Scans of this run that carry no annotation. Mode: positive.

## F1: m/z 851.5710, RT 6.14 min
176.0985 (11) / 232.0845 (9) / 296.9695 (12) / 313.2059 (10) / 313.3649 (12) / 381.0435 (9) / 483.2776 (11) / 516.7228 (11) / 538.7689 (12) / 539.0341 (15) / 706.0049 (12) / 731.4680 (10) / 778.9610 (10) / 808.0160 (9) / 831.6163 (13) / 842.1603 (11) / 848.6870 (11) / 851.5691 (100)

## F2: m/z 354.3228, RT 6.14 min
79.0198 (10) / 95.0164 (19) / 117.0738 (20) / 118.0718 (7) / 127.0949 (8) / 131.0901 (12) / 132.0879 (7) / 137.0775 (8) / 149.1011 (11) / 265.2249 (7) / 295.2932 (7) / 313.2952 (25) / 331.3018 (100) / 332.2151 (7) / 332.3024 (35) / 333.3019 (7) / 349.3099 (30) / 354.3194 (89)

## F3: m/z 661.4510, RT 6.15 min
145.0283 (4) / 171.0152 (5) / 217.2218 (4) / 234.1574 (4) / 242.2752 (4) / 246.9925 (4) / 299.2574 (5) / 311.0819 (5) / 343.0465 (4) / 424.2745 (4) / 480.9955 (5) / 515.9357 (5) / 517.7839 (5) / 613.0360 (4) / 619.4037 (9) / 644.5543 (5) / 659.3153 (4) / 661.4520 (100)

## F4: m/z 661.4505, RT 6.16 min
242.2910 (8) / 313.1627 (5) / 329.7397 (6) / 339.2590 (8) / 343.1138 (6) / 368.7828 (6) / 388.2686 (6) / 397.9810 (8) / 475.0211 (6) / 478.0892 (6) / 500.4111 (6) / 504.6534 (6) / 525.3446 (7) / 619.3990 (10) / 637.9901 (6) / 655.4427 (7) / 658.9301 (6) / 661.4498 (100)

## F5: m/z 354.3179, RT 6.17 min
75.0270 (10) / 79.0205 (8) / 93.0383 (7) / 95.0168 (19) / 117.0716 (19) / 131.0890 (29) / 135.0811 (9) / 147.0896 (8) / 313.2941 (31) / 314.2933 (13) / 331.2325 (7) / 331.3008 (100) / 331.7638 (9) / 332.3065 (46) / 333.3065 (11) / 349.3072 (12) / 350.3242 (9) / 354.3180 (74)

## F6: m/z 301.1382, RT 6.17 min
80.0473 (7) / 107.0701 (9) / 137.0941 (5) / 141.0321 (8) / 179.1020 (6) / 183.0293 (5) / 197.0485 (6) / 206.0555 (6) / 228.0156 (7) / 229.1432 (5) / 236.2000 (7) / 242.2816 (5) / 266.1977 (5) / 276.2584 (6) / 280.1527 (11) / 299.3163 (5) / 299.3566 (8) / 301.1386 (100)

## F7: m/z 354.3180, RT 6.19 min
75.0285 (8) / 77.0064 (4) / 79.0210 (5) / 93.0374 (6) / 95.0163 (5) / 107.0517 (4) / 113.0790 (4) / 117.0735 (10) / 131.0891 (8) / 147.0839 (11) / 313.2961 (31) / 314.2967 (7) / 331.3019 (100) / 332.3056 (25) / 333.3096 (5) / 349.3146 (14) / 350.3177 (6) / 354.3166 (33)

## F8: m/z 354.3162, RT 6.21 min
77.0054 (13) / 79.0215 (9) / 95.0166 (16) / 103.0587 (7) / 113.0839 (7) / 117.0723 (16) / 131.0877 (17) / 132.0907 (10) / 147.0791 (8) / 163.1173 (7) / 313.2892 (28) / 314.2957 (12) / 331.2588 (12) / 331.3019 (100) / 332.3029 (21) / 333.3034 (7) / 349.3131 (12) / 354.3185 (83)

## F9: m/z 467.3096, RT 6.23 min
81.0310 (5) / 89.0608 (3) / 99.9855 (4) / 117.0713 (4) / 151.0865 (3) / 153.0199 (3) / 184.0947 (3) / 216.0980 (3) / 233.9962 (4) / 253.1957 (4) / 273.1563 (4) / 348.3414 (4) / 410.0317 (3) / 443.1603 (4) / 449.3656 (4) / 464.3005 (5) / 464.8010 (5) / 467.3114 (100)

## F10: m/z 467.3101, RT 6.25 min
77.0607 (3) / 99.1175 (3) / 99.9867 (3) / 102.9389 (4) / 108.9251 (5) / 117.0919 (8) / 146.1090 (4) / 157.1009 (4) / 297.2664 (3) / 321.1486 (4) / 342.0860 (5) / 391.1663 (3) / 413.3207 (5) / 424.6877 (4) / 426.9866 (4) / 464.8044 (6) / 465.3153 (5) / 467.3105 (100)

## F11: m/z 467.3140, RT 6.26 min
97.1023 (6) / 117.0979 (9) / 118.0926 (4) / 133.0814 (7) / 154.0798 (5) / 186.1282 (5) / 188.1028 (6) / 249.1194 (5) / 263.9998 (4) / 271.1505 (5) / 309.0220 (5) / 311.7033 (4) / 391.2555 (5) / 429.3033 (5) / 437.1898 (6) / 464.3020 (15) / 465.3155 (7) / 467.3130 (100)

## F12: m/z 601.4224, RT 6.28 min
174.9979 (40) / 175.1388 (100) / 177.1192 (48) / 179.0138 (38) / 186.1251 (41) / 194.0050 (55) / 278.9527 (56) / 300.2207 (41) / 327.1526 (37) / 438.8447 (37) / 494.0240 (38) / 519.1743 (53) / 540.4299 (45) / 598.4891 (40) / 598.8127 (38) / 599.3721 (41) / 599.4961 (47) / 599.8941 (40)

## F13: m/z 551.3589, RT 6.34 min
296.3342 (8) / 298.3470 (100) / 299.3508 (31)

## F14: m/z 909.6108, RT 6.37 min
101.0732 (8) / 195.0237 (9) / 204.0838 (10) / 233.1658 (9) / 234.1809 (10) / 317.0596 (9) / 325.6940 (8) / 403.2307 (7) / 486.9778 (8) / 508.3076 (8) / 760.5604 (12) / 790.6928 (9) / 803.1535 (9) / 905.0957 (8) / 905.6654 (19) / 906.6823 (12) / 907.2021 (10) / 909.6167 (100)

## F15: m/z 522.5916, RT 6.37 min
106.0480 (1) / 112.0807 (1) / 171.0270 (1) / 233.0654 (1) / 268.3004 (3) / 270.3148 (6) / 298.3470 (4) / 341.3068 (3) / 348.7635 (1) / 443.2584 (1) / 470.3069 (1) / 481.2381 (1) / 485.3284 (1) / 488.9614 (1) / 504.3292 (1) / 507.9611 (1) / 514.3754 (1) / 522.5990 (100)

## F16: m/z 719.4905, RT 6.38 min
135.1171 (4) / 152.0134 (5) / 169.0430 (4) / 184.0756 (5) / 252.0698 (6) / 258.1892 (4) / 280.0778 (4) / 363.1880 (4) / 422.2330 (4) / 475.2958 (4) / 507.4275 (4) / 530.1777 (4) / 597.7983 (4) / 654.1125 (5) / 676.8179 (5) / 699.5245 (5) / 717.2838 (4) / 719.4908 (100)

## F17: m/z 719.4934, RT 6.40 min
86.0934 (4) / 89.0605 (5) / 90.0672 (3) / 157.1218 (3) / 162.0838 (3) / 170.1945 (3) / 315.1837 (3) / 350.3015 (4) / 413.2713 (4) / 473.7811 (3) / 511.3452 (3) / 575.5310 (3) / 676.0008 (3) / 677.4374 (3) / 703.5652 (3) / 716.5630 (5) / 717.5754 (3) / 719.4962 (100)

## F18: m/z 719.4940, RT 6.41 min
159.0208 (4) / 179.0173 (4) / 179.1380 (4) / 184.0730 (6) / 197.1131 (4) / 221.1556 (6) / 227.0897 (4) / 261.2337 (5) / 267.1969 (4) / 289.1714 (4) / 297.0332 (4) / 664.6766 (7) / 677.4422 (7) / 678.4551 (6) / 697.6712 (4) / 716.5247 (4) / 717.4554 (4) / 719.4960 (100)

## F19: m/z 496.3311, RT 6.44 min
89.0587 (5) / 183.2189 (4) / 243.1395 (4) / 283.1737 (5) / 298.3495 (4) / 313.2804 (5) / 355.1910 (4) / 387.2566 (4) / 389.2639 (4) / 415.2405 (5) / 435.2193 (4) / 478.3094 (4) / 486.8536 (4) / 492.0529 (4) / 493.3991 (4) / 493.8270 (6) / 494.5654 (29) / 496.3342 (100)

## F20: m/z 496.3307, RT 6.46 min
81.0301 (5) / 117.0915 (3) / 133.0865 (2) / 176.1307 (4) / 215.1437 (5) / 217.2029 (2) / 238.0646 (3) / 273.1842 (3) / 283.1716 (4) / 359.3034 (5) / 363.2280 (2) / 442.0889 (3) / 442.3788 (3) / 493.2991 (2) / 493.8358 (3) / 494.3333 (5) / 494.5656 (23) / 496.3314 (100)

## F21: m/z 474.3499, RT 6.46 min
99.0810 (10) / 115.0757 (10) / 117.0915 (100) / 137.0905 (10) / 159.0510 (9) / 166.9468 (10) / 175.1040 (10) / 175.1339 (56) / 233.1760 (36) / 291.1285 (9) / 291.2176 (10) / 350.2681 (9) / 355.2013 (9) / 423.3201 (10) / 443.2928 (9) / 471.3694 (29) / 472.2870 (12) / 472.3882 (22)

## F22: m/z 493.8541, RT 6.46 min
97.0997 (40) / 101.1009 (48) / 117.0890 (88) / 119.1046 (55) / 133.0853 (91) / 155.0678 (39) / 175.1348 (96) / 186.1229 (88) / 198.0113 (51) / 215.1448 (100) / 233.1744 (63) / 273.1845 (47) / 302.6918 (45) / 326.1697 (55) / 331.2080 (81) / 333.1861 (48) / 353.7834 (47) / 490.9997 (43)

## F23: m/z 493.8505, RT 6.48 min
81.0315 (37) / 89.0543 (21) / 90.9760 (28) / 113.1306 (22) / 117.0958 (56) / 175.1363 (77) / 186.1237 (100) / 233.1683 (37) / 244.1655 (20) / 261.1200 (20) / 323.1255 (23) / 338.4163 (21) / 368.2876 (42) / 433.2769 (26) / 444.5111 (22) / 465.3578 (26) / 477.0660 (24) / 485.7665 (23)

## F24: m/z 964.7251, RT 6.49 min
89.0607 (8) / 100.0832 (9) / 117.0922 (10) / 135.1183 (8) / 162.9977 (8) / 198.1072 (8) / 233.1670 (8) / 234.1738 (8) / 315.1973 (8) / 599.3432 (8) / 637.3754 (9) / 642.3575 (10) / 758.4374 (8) / 805.6160 (8) / 842.4183 (10) / 863.0317 (11) / 912.1426 (9) / 964.7149 (100)

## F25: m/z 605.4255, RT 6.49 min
81.0306 (12) / 97.1027 (6) / 175.1200 (11) / 209.1609 (6) / 216.1738 (6) / 331.7109 (8) / 343.0835 (6) / 343.1381 (7) / 354.4040 (11) / 355.1877 (7) / 408.9857 (8) / 462.8872 (7) / 517.3254 (7) / 552.5399 (10) / 588.2907 (7) / 603.3904 (15) / 603.4472 (33) / 605.4279 (100)

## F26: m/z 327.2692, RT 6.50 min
77.0053 (25) / 95.0168 (14) / 96.0142 (6) / 109.0245 (6) / 109.0975 (7) / 113.0275 (16) / 131.0896 (10) / 142.1200 (6) / 147.0812 (8) / 149.1315 (8) / 153.1231 (6) / 203.1480 (7) / 268.2643 (14) / 296.2846 (6) / 310.2502 (8) / 310.3096 (52) / 325.1902 (6) / 327.2716 (100)

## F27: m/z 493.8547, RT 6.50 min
89.0604 (61) / 138.1404 (39) / 139.1451 (43) / 155.0101 (44) / 174.1255 (39) / 175.1313 (51) / 186.1237 (100) / 191.1453 (49) / 219.1194 (43) / 294.1794 (57) / 345.2407 (39) / 349.2656 (43) / 353.3226 (46) / 357.9983 (41) / 413.3295 (69) / 447.2389 (60) / 486.3066 (43) / 491.3327 (69)

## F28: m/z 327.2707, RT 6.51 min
77.0071 (18) / 95.0168 (51) / 97.1017 (8) / 101.9438 (5) / 113.0265 (10) / 123.1150 (5) / 137.1321 (5) / 173.1080 (5) / 211.1481 (5) / 267.2655 (8) / 285.2734 (7) / 303.2775 (7) / 309.2638 (6) / 310.3083 (18) / 325.1312 (5) / 325.2332 (11) / 325.2771 (12) / 327.2694 (100)

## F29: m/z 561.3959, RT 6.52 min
117.0930 (8) / 118.0007 (5) / 124.0193 (7) / 157.0818 (10) / 175.1335 (5) / 185.1151 (6) / 299.3357 (5) / 309.1986 (7) / 423.3068 (5) / 433.2029 (5) / 473.3638 (7) / 480.7081 (5) / 527.2327 (5) / 544.4590 (6) / 553.0255 (5) / 559.3783 (7) / 559.4229 (52) / 561.3979 (100)

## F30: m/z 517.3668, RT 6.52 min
251.1571 (5) / 270.3106 (7) / 298.3499 (6) / 359.6817 (5) / 360.2849 (7) / 368.2841 (11) / 368.7856 (8) / 373.0264 (6) / 387.2606 (6) / 402.0808 (5) / 407.2494 (5) / 475.2235 (5) / 495.6541 (6) / 502.4002 (6) / 514.3143 (6) / 515.2576 (7) / 515.3932 (30) / 517.3745 (100)

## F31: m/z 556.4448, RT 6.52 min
117.0959 (9) / 140.1129 (7) / 179.0501 (11) / 223.1021 (9) / 247.0022 (7) / 255.1197 (8) / 269.0097 (8) / 281.1589 (10) / 435.3713 (9) / 475.2912 (7) / 540.4333 (7) / 552.6397 (21) / 553.6379 (100) / 554.3802 (24) / 554.4536 (12) / 554.6501 (14) / 554.8729 (13) / 556.4481 (20)

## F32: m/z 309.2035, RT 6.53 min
90.8821 (4) / 92.0572 (5) / 95.0170 (4) / 127.0750 (4) / 155.1022 (3) / 183.1716 (3) / 193.1974 (5) / 223.1227 (4) / 226.0516 (3) / 240.1082 (3) / 247.0163 (5) / 270.2601 (3) / 283.1705 (4) / 287.0378 (3) / 287.3002 (3) / 289.6817 (6) / 307.1134 (9) / 309.2031 (100)

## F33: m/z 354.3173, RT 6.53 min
75.0269 (14) / 77.0059 (15) / 93.0392 (4) / 95.0157 (17) / 117.0739 (16) / 131.0891 (32) / 132.0908 (4) / 135.0853 (11) / 147.0846 (7) / 295.2852 (9) / 310.1716 (4) / 313.2946 (39) / 314.2989 (5) / 315.2924 (5) / 331.3026 (100) / 332.3073 (28) / 349.3142 (14) / 354.3190 (66)

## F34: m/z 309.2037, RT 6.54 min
107.0598 (4) / 121.0308 (6) / 121.1025 (5) / 151.0946 (4) / 153.1234 (3) / 174.1323 (5) / 183.0891 (3) / 189.0645 (3) / 212.0594 (4) / 221.1692 (6) / 223.1164 (3) / 237.1696 (3) / 290.1912 (3) / 291.1924 (4) / 293.2908 (3) / 307.1907 (3) / 307.2189 (6) / 309.2033 (100)

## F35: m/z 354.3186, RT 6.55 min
75.0268 (11) / 93.0368 (8) / 95.0164 (20) / 107.0522 (5) / 117.0734 (12) / 131.0896 (10) / 135.0844 (7) / 147.0837 (12) / 149.1012 (7) / 296.2887 (6) / 313.2940 (24) / 314.2956 (7) / 331.3026 (100) / 332.3061 (23) / 333.3010 (7) / 349.3099 (14) / 350.3154 (6) / 354.3183 (57)

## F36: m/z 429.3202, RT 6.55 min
146.0927 (3) / 155.1007 (2) / 160.0560 (3) / 203.1505 (2) / 311.2505 (2) / 311.2951 (3) / 315.1515 (2) / 315.7038 (3) / 317.2945 (2) / 324.3302 (7) / 353.1671 (2) / 371.1939 (2) / 399.7128 (2) / 413.3076 (3) / 427.2168 (4) / 427.2741 (3) / 427.3390 (24) / 429.3188 (100)

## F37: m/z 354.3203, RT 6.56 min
75.0265 (9) / 77.0072 (9) / 93.0390 (7) / 95.0193 (4) / 99.0630 (5) / 117.0732 (20) / 131.0888 (11) / 147.0804 (12) / 149.0988 (7) / 295.2776 (6) / 296.2950 (5) / 313.2943 (24) / 314.3000 (4) / 331.3033 (100) / 332.3076 (20) / 333.3050 (4) / 349.3110 (12) / 354.3188 (63)

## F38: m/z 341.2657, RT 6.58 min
95.0874 (8) / 105.0350 (15) / 158.1058 (11) / 167.0623 (7) / 171.0724 (7) / 185.1757 (11) / 207.0566 (8) / 219.0621 (7) / 240.2250 (13) / 296.2964 (12) / 302.2168 (10) / 308.2295 (8) / 308.2775 (9) / 321.2758 (7) / 325.3229 (7) / 331.1708 (11) / 331.2583 (9) / 341.2608 (100)

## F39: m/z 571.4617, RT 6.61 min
85.1029 (18) / 89.0569 (34) / 123.1160 (13) / 133.0987 (21) / 139.0784 (14) / 155.1106 (12) / 215.1471 (13) / 302.2010 (12) / 333.2966 (12) / 371.2291 (22) / 372.2477 (12) / 527.8914 (14) / 553.4379 (73) / 554.4318 (21) / 560.8343 (13) / 568.3668 (20) / 569.5352 (100) / 571.4603 (27)

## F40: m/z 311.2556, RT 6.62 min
75.0272 (9) / 80.0222 (10) / 97.1004 (10) / 131.0824 (9) / 137.0542 (7) / 182.1084 (8) / 209.1163 (9) / 251.1996 (9) / 253.2545 (10) / 253.2807 (12) / 269.0820 (7) / 270.2770 (16) / 271.2847 (7) / 309.1587 (13) / 309.1977 (9) / 309.2991 (9) / 309.3282 (17) / 311.2530 (100)

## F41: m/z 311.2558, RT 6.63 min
82.9460 (7) / 95.0782 (7) / 109.1012 (7) / 147.1258 (7) / 149.0759 (7) / 165.0188 (7) / 166.1554 (8) / 225.0815 (7) / 228.1578 (8) / 236.2018 (8) / 249.2561 (8) / 268.2634 (8) / 270.2914 (15) / 271.2851 (7) / 292.1512 (9) / 294.2269 (10) / 309.1815 (10) / 311.2551 (100)

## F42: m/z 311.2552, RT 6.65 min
107.0896 (5) / 111.0626 (9) / 116.0034 (8) / 117.0772 (8) / 121.0709 (8) / 154.9471 (5) / 181.1942 (8) / 215.9039 (12) / 247.0851 (14) / 264.0773 (6) / 267.0520 (6) / 270.2809 (13) / 283.0593 (5) / 295.2981 (8) / 309.1374 (8) / 309.2296 (9) / 309.3191 (5) / 311.2557 (100)

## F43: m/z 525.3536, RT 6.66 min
88.0396 (1) / 89.0627 (1) / 117.0905 (3) / 133.0845 (2) / 175.1350 (1) / 186.1262 (3) / 270.3135 (6) / 271.3260 (2) / 273.1625 (1) / 296.3291 (2) / 298.3456 (5) / 341.2974 (2) / 342.3127 (2) / 421.2732 (2) / 509.4078 (5) / 522.5979 (100) / 523.6023 (47) / 525.3543 (30)

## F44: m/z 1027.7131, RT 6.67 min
117.0902 (4) / 184.0714 (3) / 236.9864 (2) / 240.1041 (2) / 317.0224 (2) / 389.2212 (3) / 410.1863 (4) / 436.1485 (2) / 686.3578 (2) / 838.4114 (2) / 980.0126 (2) / 1009.0422 (3) / 1010.3621 (2) / 1023.7527 (4) / 1024.7594 (5) / 1025.6680 (5) / 1025.7628 (3) / 1027.7152 (100)

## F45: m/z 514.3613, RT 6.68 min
81.0327 (55) / 99.0824 (14) / 117.0912 (100) / 175.1318 (85) / 186.1255 (67) / 215.1439 (32) / 233.1733 (49) / 235.9683 (15) / 291.2181 (25) / 349.2598 (11) / 359.2837 (57) / 368.2895 (36) / 368.7860 (28) / 389.2537 (15) / 390.2484 (12) / 506.3064 (12) / 511.3585 (13) / 511.4333 (12)

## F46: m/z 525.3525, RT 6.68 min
106.0523 (1) / 117.0933 (3) / 118.0898 (1) / 133.0870 (2) / 186.1249 (3) / 215.1436 (1) / 270.3163 (5) / 271.3186 (1) / 298.3458 (5) / 341.3058 (6) / 342.3146 (2) / 343.3103 (1) / 509.4043 (4) / 522.3380 (1) / 522.5990 (100) / 522.8532 (2) / 523.6012 (51) / 525.3515 (52)

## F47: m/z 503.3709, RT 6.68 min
99.0824 (19) / 117.0917 (100) / 136.0073 (9) / 175.0662 (14) / 175.1299 (72) / 176.1401 (21) / 189.1474 (11) / 195.0020 (10) / 233.1737 (25) / 234.1737 (16) / 251.1869 (9) / 291.2154 (11) / 292.2155 (12) / 357.2429 (9) / 394.0164 (9) / 463.3028 (10) / 500.2753 (10) / 501.3395 (47)

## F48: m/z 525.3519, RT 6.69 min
81.0317 (2) / 117.0918 (4) / 133.0846 (2) / 186.1289 (2) / 215.1441 (3) / 233.1709 (2) / 270.3141 (4) / 298.3476 (4) / 299.3518 (3) / 341.3073 (5) / 421.2683 (2) / 509.4065 (4) / 522.3497 (2) / 522.5992 (100) / 523.3509 (1) / 523.5260 (2) / 523.6022 (49) / 525.3525 (62)

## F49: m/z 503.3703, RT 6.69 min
77.0641 (9) / 99.0810 (23) / 115.0751 (7) / 117.0910 (100) / 118.0913 (5) / 137.1074 (10) / 146.1152 (13) / 157.1225 (8) / 175.1018 (8) / 175.1314 (69) / 204.1549 (5) / 233.1783 (19) / 291.2244 (7) / 332.7861 (5) / 491.9234 (6) / 501.2874 (7) / 501.3407 (16) / 501.3821 (19)

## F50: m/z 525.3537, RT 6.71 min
88.0402 (2) / 106.0497 (1) / 117.0909 (4) / 175.1335 (2) / 186.1246 (2) / 215.1426 (2) / 270.3166 (3) / 271.3180 (1) / 298.3465 (4) / 327.2016 (2) / 341.3051 (6) / 421.2757 (2) / 509.4069 (3) / 510.4106 (3) / 522.5992 (100) / 522.8436 (2) / 523.6024 (43) / 525.3519 (54)

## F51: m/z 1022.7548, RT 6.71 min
117.0936 (24) / 145.0858 (14) / 175.1335 (29) / 181.0982 (14) / 187.1110 (15) / 201.0182 (13) / 233.0274 (15) / 287.9915 (17) / 371.2250 (13) / 447.2989 (12) / 511.3931 (17) / 540.2334 (13) / 650.1019 (14) / 683.4106 (15) / 695.1074 (12) / 857.7017 (14) / 963.5272 (15) / 1022.7576 (100)

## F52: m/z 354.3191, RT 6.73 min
75.0262 (6) / 77.0062 (18) / 79.0217 (10) / 93.0368 (11) / 95.0178 (9) / 99.0629 (7) / 107.0471 (7) / 117.0750 (9) / 131.0919 (14) / 147.0829 (8) / 149.0977 (11) / 285.2600 (6) / 313.2939 (18) / 314.2998 (10) / 331.3032 (100) / 332.3024 (23) / 349.3073 (11) / 354.3201 (47)

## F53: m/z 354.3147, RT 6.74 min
75.0261 (8) / 77.0068 (9) / 79.0228 (5) / 85.1015 (4) / 93.0378 (5) / 95.0171 (12) / 97.1013 (4) / 117.0726 (7) / 131.0898 (14) / 147.0805 (10) / 149.0995 (5) / 313.2926 (31) / 314.2958 (6) / 331.3028 (100) / 332.3038 (18) / 333.3043 (5) / 349.3126 (14) / 354.3183 (66)

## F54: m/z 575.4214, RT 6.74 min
99.1223 (2) / 117.0937 (3) / 121.1020 (2) / 158.9647 (3) / 179.1093 (2) / 273.1802 (3) / 279.2298 (2) / 324.3597 (3) / 339.2241 (3) / 427.9890 (3) / 431.7892 (3) / 464.4392 (3) / 524.2557 (3) / 557.5239 (2) / 572.4522 (3) / 573.2841 (2) / 573.4224 (5) / 575.4147 (100)

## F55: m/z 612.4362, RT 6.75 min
117.0911 (36) / 175.1366 (100) / 176.1332 (48) / 211.0759 (44) / 215.1413 (52) / 231.0347 (30) / 235.1463 (51) / 242.2764 (31) / 273.1865 (55) / 351.1844 (31) / 387.1774 (39) / 443.1616 (34) / 445.1104 (39) / 533.4026 (31) / 560.8619 (35) / 584.3919 (31) / 601.9296 (51) / 610.3237 (49)

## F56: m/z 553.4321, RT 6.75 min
298.3466 (9) / 299.3516 (2) / 550.6305 (100) / 551.6336 (54)

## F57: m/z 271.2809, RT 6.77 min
121.0962 (45) / 162.1110 (55) / 179.0850 (43) / 184.0677 (43) / 207.1621 (55) / 211.1282 (100) / 211.2034 (47) / 216.1414 (80) / 221.1526 (60) / 223.1389 (40) / 231.1614 (50) / 233.2198 (40) / 235.1301 (68) / 245.1042 (55)

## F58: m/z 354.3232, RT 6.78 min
75.0253 (6) / 77.0061 (9) / 79.0237 (4) / 93.0380 (5) / 95.0162 (15) / 107.0544 (3) / 117.0742 (13) / 131.0873 (10) / 135.0837 (3) / 147.0820 (10) / 165.0919 (5) / 313.2914 (23) / 314.2958 (8) / 331.3027 (100) / 332.3047 (24) / 333.2984 (6) / 349.3119 (11) / 354.3190 (59)

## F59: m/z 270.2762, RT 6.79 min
83.0854 (10) / 85.1013 (6) / 93.0657 (4) / 98.0598 (5) / 125.1336 (4) / 130.9935 (7) / 215.0970 (5) / 234.1603 (7) / 260.0433 (4) / 270.2798 (100)

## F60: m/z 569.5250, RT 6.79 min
175.9613 (9) / 185.1151 (9) / 215.1370 (11) / 236.1477 (15) / 343.2302 (9) / 386.2562 (10) / 397.3569 (9) / 415.0392 (10) / 427.9894 (10) / 467.1665 (8) / 480.3144 (9) / 481.0547 (12) / 556.7598 (9) / 565.2678 (9) / 566.6349 (27) / 567.3624 (8) / 567.6173 (19) / 569.5318 (100)

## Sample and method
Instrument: impact
This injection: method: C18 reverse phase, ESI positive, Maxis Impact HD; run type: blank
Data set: Malawi Legume Study
